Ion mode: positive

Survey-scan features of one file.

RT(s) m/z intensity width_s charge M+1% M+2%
800 270.098 2.5e1 10 - - -
800 101.068 1.9e1 3 - - -
800 161.972 6.2e0 4 - - -
801 184.989 5.1e1 9 - - -
801 447.252 4.3e1 8 - - -
801 340.353 1.4e1 5 - - -
801 242.890 7.1e0 4 - - -
801 145.954 2.3e1 8 - - -
801 304.961 8.1e0 4 - - -
801 512.400 6.7e0 5 - - -
802 302.977 2.3e1 10 - - -
802 117.961 1.3e1 7 - - -
803 138.975 1.2e1 4 - - -
803 484.283 7.4e0 3 - - -
803 965.513 7.1e0 2 - - -
805 143.960 4.7e1 7 - - -
805 110.019 3.2e1 12 - - -
805 353.265 1.0e1 4 - - -
806 112.515 2.9e1 2 - - -
806 158.962 2.0e1 6 - - -
806 101.008 1.1e1 7 - - -
806 483.268 2.9e1 5 - - -
806 385.292 8.1e0 5 - - -
806 424.370 7.1e0 4 - - -
807 241.886 1.7e1 4 - - -
807 125.970 1.5e1 4 - - -
807 140.997 4.1e1 15 - - -
807 505.248 3.3e1 3 - - -
807 457.234 7.1e0 5 - - -
807 291.880 7.1e0 4 - - -
808 539.183 3.5e1 7 - - -
808 165.989 1.7e1 6 - - -
808 537.181 1.5e1 8 - - -
809 137.969 1.2e1 11 - - -
810 448.268 1.6e1 5 - - -
810 282.915 6.1e0 5 - - -
810 256.904 9.4e0 3 - - -
810 114.019 9.1e0 10 - - -
811 182.192 7.1e0 6 - - -
811 338.277 1.2e1 4 - - -
811 156.990 1.0e1 6 - - -
812 539.190 4.3e1 4 - - -
812 340.353 4.1e1 3 - - -
812 113.965 2.4e1 8 - - -
812 541.173 2.2e1 4 - - -
813 540.201 1.4e1 5 - - -
813 482.399 9.1e0 4 - - -
813 178.986 8.1e0 7 - - -
813 143.964 5.5e1 10 - - -
813 443.332 1.6e1 9 - - -
813 144.985 1.3e1 6 - - -
813 341.356 1.0e1 3 - - -
814 483.272 3.3e1 5 - - -
814 138.976 1.5e1 7 - - -
814 509.277 1.1e1 5 - - -
814 543.165 8.1e0 7 - - -
814 658.504 6.1e0 6 - - -
814 113.015 3.6e1 35 - - -
814 128.950 8.1e0 3 - - -
815 145.958 2.0e1 8 - - -
815 111.112 1.1e1 5 - - -
815 614.488 9.1e0 4 - - -
815 256.921 8.1e0 4 - - -
816 182.963 2.6e1 4 - - -
816 536.188 1.4e1 3 - - -
816 158.004 1.0e1 4 - - -
816 149.030 8.1e0 5 - - -
817 158.963 2.2e1 6 - - -
817 113.962 2.1e1 7 - - -
817 101.507 1.2e1 6 - - -
817 421.339 7.1e0 9 - - -
817 117.959 1.2e1 5 - - -
817 113.516 1.1e1 5 - - -
817 385.297 9.8e0 5 - - -
817 313.919 9.6e0 5 - - -
817 532.362 7.1e0 5 - - -
817 185.988 7.1e0 3 - - -
818 141.984 4.2e1 4 - - -
818 302.978 3.4e1 6 - - -
818 223.988 1.5e1 6 - - -
818 114.015 1.0e1 6 - - -
820 100.012 2.3e1 9 - - -
820 165.989 1.8e1 6 - - -
820 302.973 3.2e1 5 - - -
820 491.278 1.9e1 6 - - -
820 160.981 6.1e0 3 - - -
821 138.970 1.4e1 4 - - -
821 137.962 1.2e1 4 - - -
821 185.994 8.1e0 6 - - -
821 111.980 7.5e0 6 - - -
822 241.882 1.7e1 4 - - -
822 284.912 1.6e1 4 - - -
822 137.967 1.1e1 8 - - -
822 102.129 9.1e0 4 - - -
823 290.607 3.0e1 9 - - -
823 377.319 8.1e0 3 - - -
823 540.188 2.7e1 12 - - -
823 128.956 1.1e1 6 - - -
824 112.520 3.5e1 5 - - -
824 117.958 1.2e1 4 - - -
824 366.361 7.1e0 4 - - -
824 184.983 5.0e1 6 - - -
824 290.613 3.1e1 8 - - -
824 336.320 2.3e1 5 - - -
824 158.960 2.1e1 4 - - -
825 483.271 5.3e1 10 - - -
825 541.186 3.9e1 10 - - -
825 270.597 1.5e1 6 - - -
825 154.970 1.5e1 6 - - -
825 524.368 1.3e1 3 - - -
825 685.108 1.2e1 4 - - -
825 538.199 1.1e1 3 - - -
825 578.199 1.6e1 12 - - -
825 528.333 1.2e1 5 - - -
825 526.405 9.1e0 5 - - -
826 566.542 6.1e0 3 - - -
827 271.096 2.1e1 4 - - -
827 641.087 1.2e1 5 - - -
827 300.971 1.1e1 6 - - -
827 580.221 1.1e1 6 - - -
827 682.104 6.3e0 4 - - -
827 270.096 4.6e1 18 - - -
827 101.073 2.6e1 3 - - -
827 702.525 7.1e0 4 - - -
828 336.327 3.4e1 6 - - -
828 112.517 3.0e1 12 - - -
828 484.273 2.0e1 7 - - -
828 182.962 3.3e1 6 - - -
828 115.964 2.6e1 4 - - -
828 114.014 1.2e1 7 - - -
828 1023.436 7.1e0 4 - - -
829 536.192 1.4e1 3 - - -
829 115.965 3.1e1 32 - - -
829 110.016 2.3e1 7 - - -
829 101.070 1.8e1 3 - - -
829 165.983 1.4e1 7 - - -
829 100.014 1.2e1 4 - - -
830 140.994 3.9e1 8 - - -
830 113.016 3.7e1 8 - - -
830 336.321 3.5e1 5 - - -
831 141.985 5.3e1 11 - - -
831 337.279 2.2e1 4 - - -
831 790.585 1.7e1 5 - - -
831 101.505 8.1e0 5 - - -
831 290.610 3.1e1 4 - - -
831 241.885 1.8e1 6 - - -
831 101.009 1.3e1 8 - - -
831 834.596 1.2e1 5 - - -
831 702.533 1.0e1 3 - - -
831 153.957 9.1e0 6 - - -
831 157.997 8.0e0 6 - - -
832 223.986 2.4e1 6 - - -
832 417.237 1.5e1 4 - - -
832 746.564 1.2e1 6 - - -
832 604.577 8.1e0 3 - - -
832 158.955 1.5e1 6 - - -
832 156.988 1.2e1 5 - - -
833 505.244 3.6e1 4 - - -
833 186.977 3.5e1 5 - - -
833 484.275 1.5e1 3 - - -
833 452.401 1.4e1 6 - - -
833 102.129 6.1e0 8 - - -
833 110.019 2.8e1 11 - - -
833 101.072 2.2e1 14 - - -
833 102.505 8.2e0 5 - - -
833 512.409 8.1e0 3 - - -
834 145.955 2.3e1 9 - - -
834 363.307 8.1e0 3 - - -
834 341.355 1.3e1 5 - - -
834 271.093 1.2e1 4 - - -
835 141.957 2.3e1 4 - - -
836 145.959 2.5e1 5 - - -
837 408.364 1.8e1 4 - - -
837 241.885 2.0e1 5 - - -
837 113.970 1.7e1 4 - - -
838 417.233 2.0e1 4 - - -
838 658.502 1.2e1 8 - - -
838 125.974 9.9e0 4 - - -
838 156.998 9.1e0 3 - - -
839 142.990 2.3e1 10 - - -
839 100.958 1.1e1 5 - - -
839 618.579 6.3e0 5 - - -
839 508.480 6.1e0 6 - - -
840 223.990 2.1e1 4 - - -
840 114.018 1.2e1 3 - - -
840 101.964 7.1e0 4 - - -
841 186.981 3.0e1 4 - - -
841 100.013 2.1e1 7 - - -
841 245.882 2.7e1 9 - - -
842 165.989 1.9e1 14 - - -
842 145.952 1.8e1 5 - - -
842 114.015 1.4e1 3 - - -
842 167.987 7.1e0 12 - - -
843 113.015 3.4e1 32 - - -
843 158.966 1.6e1 11 - - -
844 352.313 1.4e1 2 - - -
845 140.998 4.1e1 5 - - -
845 144.984 1.5e1 5 - - -
845 453.782 1.0e1 4 - - -
845 377.331 8.1e0 8 - - -
846 101.011 1.0e1 7 - - -
846 424.359 8.8e0 4 - - -
846 634.630 7.1e0 5 - - -
846 182.966 3.0e1 5 - - -
846 141.956 2.1e1 5 - - -
846 131.530 6.8e0 4 - - -
847 311.265 2.3e1 3 - - -
847 399.322 1.3e1 4 - - -
847 774.562 9.1e0 3 - - -
847 184.982 5.5e1 3 - - -
847 165.991 2.0e1 20 - - -
847 818.631 7.8e0 3 - - -
848 243.885 5.4e1 10 - - -
848 140.993 3.9e1 3 - - -
848 110.020 1.7e1 11 - - -
848 313.259 8.1e0 4 - - -
849 223.990 2.2e1 3 - - -
849 284.914 2.1e1 5 - - -
849 156.997 1.3e1 6 - - -
849 336.309 9.1e0 3 - - -
849 160.974 7.8e0 6 - - -
850 186.978 4.0e1 5 - - -
850 182.962 3.6e1 12 - - -
850 145.954 2.8e1 5 - - -
850 352.315 2.2e1 4 - - -
850 540.194 1.1e1 3 - - -
851 466.268 2.6e1 5 - - -
851 438.397 1.2e1 3 - - -
851 790.577 8.1e0 3 - - -
851 112.518 3.8e1 28 - - -
851 137.969 1.3e1 6 - - -
851 663.449 1.0e1 4 - - -
852 280.231 1.5e1 3 - - -
852 550.521 1.1e1 5 - - -
852 182.189 1.0e1 4 - - -
852 167.994 9.1e0 8 - - -
852 401.283 7.1e0 6 - - -
852 335.149 3.2e1 5 - - -
852 117.959 1.2e1 4 - - -
852 113.514 8.1e0 4 - - -
852 591.537 6.3e0 8 - - -
853 448.258 2.7e1 7 - - -
853 142.990 2.7e1 9 - - -
853 101.068 2.1e1 6 - - -
853 223.993 1.8e1 4 - - -
853 594.605 1.1e1 6 - - -
853 467.263 8.1e0 6 - - -
853 241.889 1.9e1 7 - - -
853 522.480 7.1e0 4 - - -
854 302.988 1.3e1 3 - - -
855 490.430 9.1e0 3 - - -
855 355.300 7.6e0 3 - - -
855 532.400 2.6e1 6 - - -
855 733.445 2.3e1 5 - - -
855 482.404 1.1e1 5 - - -
856 271.092 1.7e1 5 - - -
856 336.313 7.7e0 5 - - -
856 100.012 2.5e1 16 - - -
856 599.397 1.9e1 3 - - -
857 140.998 5.0e1 8 - - -
857 270.094 2.7e1 7 - - -
857 734.457 2.1e1 3 - - -
857 483.259 9.1e0 5 - - -
857 115.968 2.4e1 5 - - -
857 728.499 1.0e1 2 - - -
858 634.397 1.7e1 4 - - -
858 114.016 1.3e1 15 - - -
858 622.612 1.1e1 4 - - -
858 632.403 7.1e0 4 - - -
858 378.349 1.3e1 5 - - -
858 526.442 1.2e1 3 - - -
858 790.559 8.2e0 5 - - -
858 435.271 8.1e0 4 - - -
858 663.464 6.5e0 5 - - -
859 145.955 2.2e1 4 - - -
859 646.630 1.1e1 5 - - -
859 578.183 9.1e0 5 - - -
859 633.412 3.8e1 7 - - -
859 619.426 1.1e1 3 - - -
859 508.486 8.1e0 4 - - -
859 546.498 6.8e0 3 - - -
860 241.884 2.3e1 2 - - -
860 137.962 9.1e0 4 - - -
860 128.956 9.1e0 5 - - -
860 140.995 4.7e1 8 - - -
860 311.256 4.3e1 18 - - -
860 617.413 2.5e1 4 - - -
860 615.409 1.8e1 5 - - -
860 466.426 1.6e1 8 - - -
860 594.586 1.3e1 4 - - -
860 596.619 1.0e1 5 - - -
860 751.520 7.1e0 4 - - -
860 818.623 6.1e0 7 - - -
861 141.984 4.7e1 7 - - -
861 182.189 1.0e1 3 - - -
862 505.250 3.5e1 9 - - -
862 142.993 1.9e1 3 - - -
862 639.133 1.0e1 3 - - -
862 649.642 6.4e0 5 - - -
862 101.074 2.2e1 8 - - -
862 538.518 1.2e1 4 - - -
862 149.022 8.1e0 6 - - -
862 512.515 7.1e0 7 - - -
863 186.980 4.6e1 2 - - -
863 312.255 1.1e1 4 - - -
863 618.436 1.1e1 7 - - -
863 548.522 8.1e0 8 - - -
863 539.194 3.3e1 5 - - -
863 506.258 1.1e1 4 - - -
864 466.257 2.9e1 10 - - -
864 284.909 2.6e1 7 - - -
864 161.971 1.0e1 4 - - -
864 560.505 7.1e0 5 - - -
864 102.126 8.2e0 6 - - -
864 290.610 8.1e0 4 - - -
865 448.257 3.3e1 5 - - -
865 245.889 2.0e1 7 - - -
865 100.011 1.5e1 3 - - -
865 564.533 1.3e1 3 - - -
865 117.964 1.1e1 5 - - -
865 223.990 2.2e1 7 - - -
865 256.917 1.7e1 7 - - -
866 149.019 7.1e0 5 - - -
866 144.985 1.6e1 17 - - -
867 541.185 2.5e1 6 - - -
867 101.010 1.5e1 5 - - -
867 622.620 1.1e1 4 - - -
867 530.451 7.1e0 5 - - -
867 156.997 1.9e1 3 - - -
867 100.014 1.8e1 6 - - -
867 244.890 1.1e1 3 - - -
867 138.980 1.1e1 5 - - -
868 115.966 3.2e1 11 - - -
868 270.095 3.1e1 8 - - -
868 443.334 1.6e1 7 - - -
868 378.351 1.4e1 5 - - -
868 620.607 1.3e1 7 - - -
868 660.625 6.1e0 4 - - -
868 186.980 3.6e1 7 - - -
868 422.373 2.0e1 4 - - -
868 578.553 1.7e1 5 - - -
868 566.551 1.3e1 5 - - -
868 113.965 1.0e1 4 - - -
868 478.433 9.1e0 7 - - -
869 223.994 2.9e1 3 - - -
869 604.585 1.2e1 4 - - -
869 571.469 1.1e1 6 - - -
869 624.635 8.1e0 3 - - -
869 243.882 5.4e1 5 - - -
870 582.602 1.1e1 6 - - -
870 648.638 1.0e1 4 - - -
870 644.618 1.0e1 8 - - -
870 483.268 1.0e1 4 - - -
870 526.515 9.1e0 4 - - -
870 484.466 8.1e0 4 - - -
870 338.340 1.6e1 6 - - -
870 639.110 1.1e1 4 - - -
870 608.610 1.0e1 7 - - -
871 140.997 4.8e1 14 - - -
871 448.254 2.9e1 6 - - -
871 467.277 1.7e1 3 - - -
871 110.021 1.5e1 6 - - -
871 408.365 1.4e1 5 - - -
871 182.186 1.3e1 6 - - -
871 137.961 8.1e0 4 - - -
871 112.516 3.2e1 19 - - -
871 610.606 1.0e1 4 - - -
871 385.296 7.1e0 6 - - -
872 244.888 1.1e1 5 - - -
872 482.468 1.0e1 6 - - -
872 101.509 1.3e1 17 - - -
872 102.126 1.2e1 5 - - -
872 554.562 1.1e1 4 - - -
872 476.425 8.1e0 4 - - -
873 140.960 1.0e1 6 - - -
873 424.365 9.9e0 4 - - -
873 529.439 7.1e0 4 - - -
873 144.983 1.5e1 3 - - -
873 508.495 1.0e1 5 - - -
873 336.298 9.1e0 4 - - -
874 606.596 1.3e1 3 - - -
874 314.275 1.2e1 4 - - -
874 101.010 9.1e0 6 - - -
874 541.185 2.9e1 2 - - -
874 480.443 1.6e1 4 - - -
874 467.261 1.6e1 4 - - -
874 352.323 1.3e1 4 - - -
874 102.090 7.4e0 8 - - -
875 313.277 5.4e1 9 - - -
875 522.502 1.4e1 4 - - -
875 590.569 1.4e1 5 - - -
875 646.620 9.1e0 3 - - -
875 485.281 1.7e1 7 - - -
875 380.331 1.0e1 6 - - -
876 112.519 3.4e1 12 - - -
876 270.100 2.9e1 6 - - -
876 145.954 2.8e1 3 - - -
876 142.996 2.3e1 2 - - -
876 100.014 1.4e1 4 - - -
876 604.564 1.2e1 5 - - -
